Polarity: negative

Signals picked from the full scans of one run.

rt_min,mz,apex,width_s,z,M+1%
1.00,392.919,2.5e1,7,-,-
1.02,625.988,1.6e2,12,1,36
1.02,561.920,5.8e1,8,-,-
1.02,560.927,5.3e1,9,-,-
1.02,565.927,4.3e1,10,-,-
1.02,629.979,3.4e1,9,-,-
1.04,563.927,6.4e1,11,-,-
1.04,212.905,5.5e1,11,-,-
1.04,929.010,3.4e1,4,-,-
1.05,216.907,1.1e2,12,-,-
1.05,254.898,3.9e1,12,-,-
1.05,680.990,3.5e1,10,-,-
1.05,315.903,3.0e1,11,-,-
1.07,210.909,5.3e1,12,-,-
1.07,589.929,3.8e1,5,-,-
1.07,360.917,3.0e1,7,-,-
1.09,218.907,4.0e1,8,-,-
1.09,400.788,3.4e1,8,-,-
1.09,250.944,2.9e1,9,-,-
1.11,214.906,7.0e1,11,-,-
1.11,210.905,5.3e1,9,-,-
1.11,260.900,5.1e1,4,-,-
1.11,302.940,4.3e1,6,-,-
1.12,258.897,4.4e1,11,-,-
1.12,402.790,3.2e1,10,-,-
1.16,248.945,4.0e1,9,-,-
1.17,323.033,3.7e1,6,-,-
1.19,175.025,1.1e2,7,-,-
1.21,491.956,3.0e1,10,-,-
1.22,248.940,3.4e1,6,-,-
1.24,246.940,3.6e1,10,-,-
1.24,563.916,3.6e1,9,-,-
1.24,158.895,2.5e1,15,-,-
1.26,158.892,2.9e1,17,-,-
1.26,561.918,2.9e1,4,-,-
1.28,423.039,1.2e3,5,-,-
1.29,897.034,8.1e1,4,-,-
1.33,164.897,5.1e1,20,-,-
1.33,563.931,5.0e1,5,-,-
1.33,530.973,2.5e1,7,-,-
1.33,537.975,2.5e1,12,-,-
1.34,491.967,5.0e1,8,-,-
1.34,560.921,3.4e1,10,-,-
1.36,436.558,7.3e1,5,-,-
1.39,250.947,3.5e1,18,-,-
1.43,306.079,3.4e2,10,1,16
1.43,551.020,9.8e1,4,-,-
1.43,669.083,9.3e1,5,-,-
1.43,272.093,7.3e1,7,-,-
1.43,666.051,7.3e1,4,-,-
1.43,622.986,7.0e1,5,-,-
1.43,801.045,6.7e1,6,-,-
1.43,160.894,6.6e1,48,-,-
1.43,800.039,5.8e1,4,-,-
1.43,431.966,3.1e1,5,-,-
1.45,1180.185,2.4e3,3,1,48
1.45,191.019,4.7e2,7,1,10
1.45,1354.205,3.1e2,3,-,-
1.45,111.008,3.0e2,8,-,-
1.45,317.904,1.5e2,7,-,-
1.45,1238.099,1.2e2,5,-,-
1.45,918.157,8.7e1,6,-,-
1.45,871.014,7.4e1,5,-,-
1.45,159.894,6.2e1,129,-,-
1.45,686.992,5.0e1,10,-,-
1.45,129.021,5.0e1,8,-,-
1.45,161.897,4.9e1,6,-,-
1.45,158.895,3.7e1,40,-,-
1.45,298.888,2.9e1,8,-,-
1.46,439.047,8.3e2,6,-,-
1.46,753.960,3.6e2,7,-,-
1.46,680.987,3.6e2,5,1,27
1.46,318.902,3.4e2,8,-,-
1.46,754.958,3.1e2,5,-,-
1.46,752.955,2.9e2,5,-,-
1.46,316.903,2.6e2,7,-,-
1.46,312.904,1.8e2,7,-,-
1.46,320.904,1.6e2,7,-,-
1.46,314.903,1.4e2,6,-,-
1.46,510.934,1.3e2,5,-,-
1.46,762.040,1.0e2,6,-,-
1.46,162.894,1.0e2,135,-,-
1.46,507.935,9.8e1,6,-,-
1.46,404.952,9.5e1,12,-,-
1.46,841.002,6.5e1,4,-,-
1.46,928.004,6.5e1,5,-,-
1.46,506.941,5.4e1,5,-,-
1.46,300.893,5.0e1,8,-,-
1.46,250.943,3.6e1,22,-,-
1.46,274.913,2.7e1,7,-,-
1.46,247.942,2.4e1,11,-,-
1.48,873.100,7.9e3,4,1,23
1.48,437.052,2.9e3,6,-,-
1.48,436.368,2.2e3,6,-,-
1.48,516.006,1.1e3,4,-,-
1.48,1366.075,9.8e2,4,1,51
1.48,372.044,8.7e2,4,1,19
1.48,437.378,6.9e2,4,-,-
1.48,755.956,5.2e2,5,-,-
1.48,1370.075,4.7e2,4,1,44
1.48,1118.040,4.1e2,4,-,-
1.48,1121.049,4.0e2,6,1,48
1.48,674.000,4.0e2,7,1,60
1.48,877.098,3.8e2,5,-,-
1.48,793.140,2.9e2,4,1,32
1.48,673.000,2.9e2,4,-,-
1.48,1805.134,2.9e2,4,-,-
1.48,1803.132,2.8e2,4,-,-
1.48,518.005,2.8e2,3,-,-
1.48,757.958,2.6e2,6,-,-
1.48,678.002,2.4e2,5,-,-
1.48,749.957,2.3e2,5,-,-
1.48,1365.072,1.9e2,4,-,-
1.48,1363.068,1.8e2,4,-,-
1.48,315.905,1.8e2,7,-,-
1.48,436.808,1.7e2,6,-,-
1.48,1801.125,1.6e2,4,-,-
1.48,677.004,1.4e2,4,-,-
1.48,439.247,1.0e2,6,-,-
1.48,421.017,1.0e2,4,-,-
1.48,406.952,9.5e1,10,-,-
1.48,440.259,8.5e1,3,-,-
1.48,403.948,5.7e1,8,-,-
1.50,911.050,4.3e2,7,1,28
1.50,1125.044,1.2e2,5,-,-
1.50,435.812,1.0e2,6,-,-
1.50,557.928,9.1e1,4,-,-
1.50,565.926,8.1e1,4,-,-
1.50,438.253,7.5e1,6,-,-
1.50,559.926,5.8e1,5,-,-
1.50,462.797,3.3e1,5,-,-
1.51,683.992,2.7e2,13,-,-
1.51,685.994,1.6e2,7,-,-
1.51,931.011,1.2e2,8,-,-
1.51,561.925,9.3e1,8,-,-
1.51,491.959,7.6e1,7,-,-
1.51,562.925,6.7e1,7,-,-
1.51,930.016,6.1e1,6,-,-
1.53,493.960,4.2e1,6,-,-
1.60,257.896,4.5e1,8,-,-
1.60,248.942,4.5e1,29,-,-
1.60,246.939,4.4e1,13,-,-
1.60,161.895,4.1e1,44,-,-
1.62,402.948,3.5e2,8,1,21
1.62,515.952,2.3e2,6,-,-
1.62,260.895,8.2e1,7,-,-
1.62,400.948,6.7e1,6,-,-
1.62,403.949,6.0e1,6,-,-
1.62,258.900,5.1e1,4,-,-
1.62,284.935,5.0e1,7,-,-
1.62,198.957,2.5e1,5,-,-
1.63,115.004,2.0e2,7,-,-
1.63,286.934,1.2e2,4,-,-
1.63,690.886,9.7e1,4,-,-
1.63,445.945,7.7e1,7,-,-
1.63,250.947,4.1e1,11,-,-
1.65,254.896,4.0e1,8,-,-
1.75,422.022,3.4e1,5,-,-
1.80,436.043,6.8e2,5,1,20
1.80,598.100,6.1e1,14,-,-
1.84,763.220,1.4e2,3,-,-
1.84,765.236,8.3e1,6,-,-
1.85,611.148,7.4e2,5,1,27
1.85,117.019,1.8e2,3,-,-
1.85,667.071,1.3e2,4,-,-
1.85,737.031,3.3e1,4,-,-
1.85,599.098,2.4e1,6,-,-
1.89,248.942,3.2e1,6,-,-
1.94,645.191,2.6e2,4,1,28
1.96,450.054,2.8e3,5,-,-
1.97,452.058,1.2e3,5,1,21
1.97,451.065,1.2e3,5,-,-
1.97,901.127,1.5e2,3,-,-
1.97,505.981,1.4e2,4,-,-
1.97,553.979,7.7e1,4,-,-
1.97,576.934,7.2e1,6,-,-
1.97,573.942,4.0e1,4,-,-
1.97,655.909,3.9e1,4,-,-
1.99,647.208,2.3e2,5,-,-
2.06,645.194,2.2e2,5,1,28
2.11,436.040,6.8e1,10,-,-
2.14,248.942,3.9e1,26,-,-
2.18,246.935,3.5e1,16,-,-
2.21,250.946,3.0e1,21,-,-
2.26,301.092,2.7e1,8,-,-
2.28,536.119,1.8e2,3,-,-
2.35,156.896,5.9e1,132,-,-
2.35,161.895,4.2e1,32,-,-
2.36,468.070,7.3e1,5,-,-
2.40,246.942,2.7e1,6,-,-
2.43,146.900,2.7e1,36,-,-
2.47,309.121,1.3e2,5,-,-
2.48,161.896,4.3e1,9,-,-
2.48,250.942,3.1e1,9,-,-
2.50,164.896,4.4e1,59,-,-
2.55,479.043,1.8e3,4,1,24
2.55,477.030,1.4e3,5,1,29
2.55,464.055,1.0e3,4,-,-
2.55,465.051,7.4e2,4,-,-
2.55,462.040,2.9e2,4,2,41
